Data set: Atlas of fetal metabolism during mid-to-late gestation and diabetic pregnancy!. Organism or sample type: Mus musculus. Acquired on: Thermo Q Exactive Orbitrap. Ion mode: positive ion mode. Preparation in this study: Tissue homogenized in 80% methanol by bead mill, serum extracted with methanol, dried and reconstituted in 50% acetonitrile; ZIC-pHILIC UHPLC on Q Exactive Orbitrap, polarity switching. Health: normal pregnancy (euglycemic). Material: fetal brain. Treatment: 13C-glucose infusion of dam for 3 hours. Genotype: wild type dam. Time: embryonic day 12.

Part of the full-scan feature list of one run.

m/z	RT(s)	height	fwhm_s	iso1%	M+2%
423.1812	319	4.9e4	219	-	-
455.1788	319	4.0e4	22	-	-
266.1222	319	2.6e4	36	-	-
348.1402	319	2.6e4	13	-	-
123.0550	319	2.3e4	36	-	-
325.1591	319	2.2e4	29	-	-
141.1130	319	1.8e4	29	-	-
128.0704	319	1.7e4	23	-	-
257.1681	319	1.4e4	26	-	-
224.1120	322	7.5e4	33	-	-
197.0527	322	7.3e4	22	-	-
158.0443	322	6.9e4	22	-	-
359.1830	322	4.6e4	22	-	-
240.1414	322	4.3e4	67	-	-
278.1334	322	3.9e4	19	-	-
258.1186	322	3.4e4	22	-	-
487.1762	322	2.6e4	19	-	-
238.1273	322	2.4e4	26	-	-
274.1749	322	2.3e4	29	-	-
216.0969	322	1.9e4	26	-	-
238.0735	322	1.9e4	19	-	-
100.0507	322	9.6e3	19	-	-
212.0837	326	1.3e5	61	-	-
222.0963	326	1.1e5	36	-	-
212.0115	326	1.1e5	45	-	-
292.1491	326	9.2e4	19	13	-
212.1112	326	8.9e4	29	-	-
215.0934	326	6.2e4	55	-	-
312.1640	326	5.0e4	19	-	-
212.0727	326	3.5e4	51	-	-
192.0496	326	3.2e4	29	-	-
127.0499	326	2.8e4	26	-	-
282.0820	326	2.5e4	16	-	-
104.0424	326	2.4e4	42	-	-
212.0490	326	2.1e4	23	-	-
215.1382	326	1.7e4	33	-	-
422.1810	326	1.7e4	26	-	-
148.0766	326	1.6e4	16	-	-
215.1018	326	1.5e4	23	-	-
260.0689	326	1.4e4	16	-	-
759.5686	326	1.4e4	23	-	-
281.1122	326	1.2e4	29	-	-
422.1032	326	1.1e4	13	-	-
227.2110	326	1.0e4	23	-	-
217.0674	329	1.5e5	29	10	11
212.1048	329	1.2e5	64	-	-
212.0524	329	4.2e4	42	-	-
155.0098	329	4.2e4	26	-	-
339.1747	329	4.1e4	23	-	-
212.1355	329	3.9e4	51	-	-
266.0736	329	3.9e4	26	-	-
188.1275	329	3.9e4	51	-	-
166.1069	329	3.4e4	51	-	-
218.1130	329	2.6e4	19	-	-
193.1330	329	2.4e4	51	-	-
171.1373	329	2.2e4	36	-	-
457.1880	329	2.1e4	26	-	-
782.5642	329	1.9e4	36	-	-
277.0841	329	1.8e4	16	-	-
186.0755	329	1.8e4	26	-	-
198.1230	329	1.6e4	32	-	-
247.1280	329	1.3e4	20	-	-
735.5666	329	1.0e4	26	-	-
212.1272	332	1.7e5	45	-	-
356.2164	332	1.5e5	23	19	-
212.1774	332	1.4e5	45	-	-
616.1737	332	4.0e4	67	50	-
228.1221	332	3.9e4	58	-	-
272.0881	332	3.8e4	16	-	-
733.2516	332	2.9e4	20	-	-
182.1018	332	2.2e4	19	-	-
172.0363	332	2.2e4	23	-	-
170.1160	332	2.1e4	29	-	-
217.1539	332	1.9e4	16	-	-
448.0837	332	1.8e4	23	-	-
100.0395	332	1.8e4	26	-	-
164.0734	332	1.8e4	17	-	-
130.1019	332	1.8e4	13	-	-
288.2018	332	1.8e4	23	-	-
399.3562	332	1.7e4	13	-	-
222.1076	332	1.6e4	17	-	-
429.2433	332	1.3e4	19	-	-
232.1170	332	1.2e4	23	-	-
267.0576	335	2.1e5	23	12	-
194.1016	335	1.7e5	26	8	28
212.0858	335	1.2e5	29	-	-
341.1726	335	7.6e4	20	-	-
352.1698	335	6.2e4	20	-	-
244.1105	335	6.0e4	23	-	-
400.1133	335	5.8e4	36	-	-
212.0807	335	4.4e4	29	-	-
84.0811	335	3.6e4	23	-	-
244.0786	335	3.6e4	52	-	-
269.1344	335	3.5e4	13	-	-
500.2946	335	3.2e4	23	-	-
196.0630	335	3.1e4	20	-	-
384.1777	335	2.7e4	17	-	-
212.0777	335	2.4e4	45	-	-
478.1446	335	2.3e4	17	-	-
187.0571	335	1.7e4	20	-	-
103.0503	335	1.6e4	13	-	-
304.1489	335	1.6e4	16	-	-
177.0864	335	1.4e4	20	-	-
154.0493	335	1.3e4	17	-	-
231.1429	335	1.2e4	19	-	-
221.0735	335	9.8e3	17	-	-
119.0831	338	1.2e5	20	-	-
257.0732	338	1.1e5	26	-	-
216.1222	338	8.9e4	32	-	-
235.0916	338	4.7e4	23	-	-
162.0495	338	4.6e4	23	-	-
273.0473	338	4.3e4	20	-	-
212.1383	338	3.1e4	39	-	-
245.0758	338	2.6e4	23	-	-
283.0314	338	1.8e4	16	-	-
135.0662	338	1.6e4	29	-	-
130.0697	338	1.5e4	13	-	-
260.1957	338	9.7e3	20	-	-
171.0994	338	9.6e3	29	-	-
120.0834	342	1.1e5	10	-	-
244.1279	342	6.0e4	26	-	-
786.1609	342	5.2e4	26	43	-
203.1019	342	4.2e4	29	-	-
174.0381	342	3.2e4	20	-	-
171.0891	342	2.9e4	26	-	-
192.1224	342	2.8e4	23	-	-
170.0680	342	2.2e4	13	-	-
145.0966	342	2.1e4	13	-	-
252.1178	342	2.0e4	16	-	-
74.0969	342	1.9e4	45	-	-
170.1172	342	1.7e4	13	-	-
240.1079	342	1.7e4	20	-	-
166.0718	345	9.8e4	26	-	-
267.1187	345	5.8e4	19	-	-
118.1190	348	7.9e4	29	-	-
350.1538	348	5.0e4	19	-	-
234.1326	348	4.0e4	122	-	-
245.1485	348	3.6e4	19	-	-
168.0682	348	3.3e4	61	-	-
90.0552	348	3.0e4	29	-	-
185.1642	348	2.9e4	29	-	-
381.1781	348	2.7e4	16	-	-
248.1229	352	1.5e5	25	-	-
115.0502	352	1.4e5	29	-	-
117.0691	352	1.2e5	29	-	-
286.1748	352	1.2e5	32	-	-
160.0339	352	9.8e4	28	-	-
279.0997	352	7.1e4	22	-	-
212.1741	352	6.8e4	26	-	-
284.1337	352	2.5e4	16	-	-
272.0787	355	1.4e5	22	-	-
147.0434	355	1.3e5	19	-	-
154.0259	355	8.2e4	25	-	-
387.1411	355	6.7e4	19	-	-
253.1147	355	6.5e4	22	-	-
70.0636	355	3.6e4	22	-	-
232.1302	355	3.5e4	16	-	-
360.1206	355	3.3e4	32	-	-
190.0492	355	2.9e4	52	-	-
227.1380	355	2.9e4	16	-	-
422.1568	355	2.8e4	23	-	-
117.0597	358	1.5e5	22	-	-
297.1432	358	1.0e5	22	-	-
123.0439	358	9.4e4	22	-	-
350.0999	358	9.1e4	22	-	-
254.1224	358	8.0e4	25	-	-
157.0967	358	7.0e4	44	-	-
498.2780	358	6.4e4	28	-	-
433.3291	358	6.2e4	143	-	-
220.0361	358	6.1e4	19	-	-
182.0550	358	5.6e4	22	-	-
176.0910	358	4.3e4	26	-	-
195.0873	358	3.8e4	67	-	-
330.1678	358	3.7e4	90	-	-
231.0394	358	2.8e4	19	-	-
231.2257	358	2.5e4	19	-	-
217.1173	358	2.5e4	19	-	-
91.2861	358	2.1e4	19	-	-
354.2006	361	1.5e5	32	20	-
226.0441	361	1.4e5	29	-	-
204.0622	361	1.2e5	25	-	-
309.1462	361	1.1e5	35	-	-
71.0690	361	1.0e5	25	-	-
393.1667	361	9.3e4	16	-	-
198.0883	361	8.3e4	19	-	-
371.1108	361	5.4e4	19	-	-
229.1537	361	5.2e4	29	-	-
72.0723	361	4.7e4	25	-	-
284.0973	361	4.1e4	16	-	-
343.2318	361	3.9e4	19	-	-
117.1069	364	1.1e5	22	-	-
161.0914	364	9.7e4	22	-	-
182.1082	364	6.7e4	19	-	-
182.1456	364	5.3e4	22	-	-
160.1540	367	2.1e5	28	-	-
188.0344	367	1.6e5	19	-	-
116.0964	367	8.4e4	19	-	-
117.0410	367	8.2e4	28	-	-
219.1330	367	7.6e4	51	-	-
111.0553	367	6.5e4	254	-	-
247.1280	370	8.4e4	28	-	-
386.0971	370	8.3e4	22	-	-
144.0651	370	4.6e4	51	-	-
154.0438	370	4.2e4	125	-	-
364.1154	374	2.1e5	22	-	-
160.1608	374	7.8e4	22	-	-
160.1469	374	5.6e4	22	-	-
159.1123	374	5.2e4	77	-	-
166.0969	374	4.4e4	22	-	-
103.0391	374	4.3e4	22	-	-
83.0607	374	3.3e4	51	-	-
85.0264	374	2.4e4	22	-	-
213.0628	377	8.1e4	19	-	-
407.1088	377	6.0e4	16	-	-
146.1365	377	5.2e4	19	-	-
224.1121	377	4.1e4	25	-	-
165.1128	377	3.9e4	57	-	-
596.2139	380	2.0e5	22	30	-
160.1387	380	1.1e5	28	-	-
181.0074	380	7.7e4	12	-	-
160.1050	380	7.2e4	25	-	-
217.1063	380	5.3e4	283	-	-
353.1539	380	4.6e4	22	-	-
146.9799	380	4.4e4	102	-	-
160.1258	383	1.6e5	25	-	-
269.0386	383	1.2e5	16	-	-
230.0416	383	8.1e4	16	-	-
167.1536	383	7.5e4	32	-	-
102.0913	383	6.4e4	38	-	-
199.0360	383	6.1e4	13	-	-
160.0781	386	1.5e5	38	-	-
212.0816	386	9.6e4	45	-	-
262.1275	386	7.8e4	16	-	-
183.0427	386	7.1e4	29	-	-
213.0151	386	5.7e4	22	-	-
162.0767	386	4.5e4	32	-	-
236.1492	386	4.3e4	16	-	-
178.1067	386	4.2e4	13	-	-
204.0860	386	3.6e4	29	-	-
260.0730	389	1.6e5	29	-	-
256.1645	389	1.1e5	54	-	-
204.0771	389	9.8e4	19	-	-
342.2007	389	4.2e4	29	-	-
228.0528	389	4.1e4	16	-	-
434.3326	389	2.4e4	32	-	-
401.2459	389	2.1e4	36	-	-
104.0423	389	2.1e4	32	-	-
180.0862	393	1.5e5	16	-	-
168.0760	393	1.4e5	19	-	-
212.1296	393	1.3e5	45	-	-
238.0913	393	1.2e5	25	-	-
344.0873	393	1.2e5	22	-	-
203.0736	393	1.1e5	16	-	-
718.0196	393	5.4e4	13	-	-
313.1743	393	5.3e4	42	-	-
248.1116	393	5.3e4	16	-	-
210.0602	393	5.2e4	16	-	-
330.1282	393	4.6e4	16	-	-
292.0343	393	4.5e4	16	-	-
225.0708	393	4.0e4	26	-	-
341.1542	393	3.5e4	13	-	-
158.0808	393	3.5e4	39	-	-
163.1323	393	3.4e4	39	-	-
80.9482	393	2.8e4	16	-	-
237.1953	393	2.8e4	36	-	-
224.1850	393	2.2e4	29	-	-
711.0670	396	2.1e5	13	-	-
715.0613	396	2.1e5	13	-	-
709.0698	396	1.2e5	13	-	-
717.0583	396	1.1e5	13	-	-
192.0496	396	7.9e4	35	-	-
240.1413	396	5.9e4	48	-	-
720.0162	396	5.8e4	13	-	-
252.1431	396	5.7e4	64	-	-
383.2159	396	5.1e4	48	-	-
716.0219	396	5.0e4	13	-	-
289.0476	396	4.3e4	19	-	-
228.1222	396	3.7e4	42	-	-
220.1171	396	3.5e4	26	-	-
401.1750	396	3.4e4	23	-	-
100.0758	396	2.9e4	36	-	-
360.1386	396	2.9e4	16	-	-
722.0122	396	2.7e4	13	-	-
351.1569	396	2.6e4	19	-	-
212.1205	396	2.3e4	32	-	-
207.1235	396	2.3e4	29	-	-
152.1275	396	1.1e4	16	-	-
244.0476	399	1.4e5	20	-	-
574.0924	399	1.0e5	23	20	-
384.1483	399	7.5e4	29	-	-
266.0293	399	5.7e4	20	-	-
274.0910	399	3.5e4	20	-	-
350.1002	399	2.9e4	19	-	-
292.1015	399	2.9e4	16	-	-
286.1133	399	2.9e4	20	-	-
176.1276	399	2.7e4	20	-	-
332.0738	399	2.6e4	29	-	-
188.1276	399	2.6e4	29	-	-
117.0677	399	2.3e4	16	-	-
200.1123	399	2.3e4	16	-	-
166.0855	399	1.9e4	29	-	-
487.2110	399	1.7e4	20	-	-
212.0119	402	1.5e5	35	-	-
120.0602	402	7.6e4	13	-	-
219.0968	402	7.1e4	29	23	-
204.0973	402	6.6e4	26	-	-
125.0707	402	4.7e4	45	-	-
178.0705	402	4.4e4	23	-	-
166.1433	402	4.4e4	45	-	-
314.0835	402	3.9e4	20	-	-
423.1812	402	2.9e4	35	-	-
274.1750	402	2.4e4	23	-	-
190.0491	402	2.2e4	26	-	-
596.0729	402	1.5e4	13	-	-
155.1062	402	1.4e4	26	-	-
139.0499	402	1.4e4	29	-	-
206.1017	402	1.4e4	29	-	-
406.1304	406	1.7e5	23	14	-
164.0288	406	1.5e5	16	-	-
148.0964	406	1.4e5	48	-	-
120.0299	406	1.3e5	16	-	-
120.0793	406	1.1e5	16	-	-
193.0941	406	1.1e5	32	-	-
213.0936	406	1.0e5	60	-	-
194.0653	406	9.9e4	20	-	-
358.1957	406	8.2e4	19	16	-
216.0472	406	6.9e4	16	-	-
209.0681	406	5.3e4	29	-	-
205.1177	406	4.9e4	19	-	-
310.1119	406	4.8e4	23	-	-
120.0473	406	4.4e4	16	-	-
195.0872	406	4.0e4	45	-	-
236.0722	406	3.6e4	32	-	-
260.1709	406	3.3e4	23	-	-
375.1156	406	3.1e4	13	-	-
363.1050	406	2.9e4	13	-	-
120.0587	406	2.8e4	16	-	-
173.0916	406	2.7e4	32	-	-
186.1230	406	2.7e4	32	-	-
422.1043	406	2.5e4	23	-	-
312.1154	406	2.3e4	13	-	-
211.0877	406	2.3e4	13	-	-
252.1068	406	2.2e4	16	-	-
232.0420	406	2.1e4	23	-	-
187.1072	406	1.8e4	16	-	-
208.0632	406	1.6e4	23	-	-
206.0662	406	1.5e4	20	-	-
252.0475	406	1.5e4	13	-	-
502.2734	406	1.4e4	13	-	-
174.1119	406	1.3e4	23	-	-
224.1274	406	1.0e4	13	-	-
176.0911	409	1.6e5	23	-	-
212.1751	409	1.6e5	29	-	-
219.0467	409	1.1e5	16	-	-
290.1335	409	9.7e4	23	-	-
198.0423	409	5.1e4	16	-	-
233.0622	409	5.1e4	32	-	-
212.0745	409	4.9e4	26	-	-
148.0600	409	4.7e4	33	-	-
189.0863	409	4.2e4	26	-	-
440.2042	409	4.2e4	33	-	-
503.2064	409	3.5e4	13	-	-
155.0422	409	2.9e4	16	-	-
174.0756	409	2.8e4	16	-	-
441.1530	409	2.1e4	16	-	-
346.1228	409	1.9e4	16	-	-
487.2775	409	1.9e4	13	-	-
429.1571	409	1.5e4	16	-	-
251.0535	409	1.4e4	16	-	-
245.1486	409	1.3e4	16	-	-
212.0607	412	1.4e5	61	-	-
212.1049	412	1.4e5	22	-	-
120.0808	412	9.8e4	20	-	-
146.1648	412	6.6e4	42	-	-
401.2129	412	5.8e4	23	-	-
279.0464	412	5.3e4	13	-	-
164.0662	412	5.2e4	42	-	-
161.0916	412	4.4e4	23	-	-
360.1484	412	4.1e4	13	-	-
245.1123	412	3.7e4	36	-	-
212.0776	412	3.6e4	32	-	-
120.0831	412	3.6e4	13	-	-
382.1989	412	3.5e4	32	-	-
218.1492	412	3.5e4	13	-	-
234.0963	412	1.5e4	23	-	-
398.0315	416	1.6e5	37	-	-
495.1074	416	1.3e5	13	-	-
273.0171	416	6.8e4	22	-	-
223.0805	416	6.7e4	19	-	-
139.0175	416	5.4e4	64	-	-
308.0897	416	4.3e4	39	-	-
212.1355	416	4.1e4	42	-	-
309.1279	416	3.0e4	16	-	-
233.1120	416	2.9e4	20	-	-
616.1737	416	2.5e4	36	-	-
216.0858	416	2.2e4	23	-	-
179.0632	416	2.1e4	32	-	-
378.0793	416	2.1e4	13	-	-
198.1230	416	1.7e4	26	-	-
332.1840	416	1.6e4	26	-	-
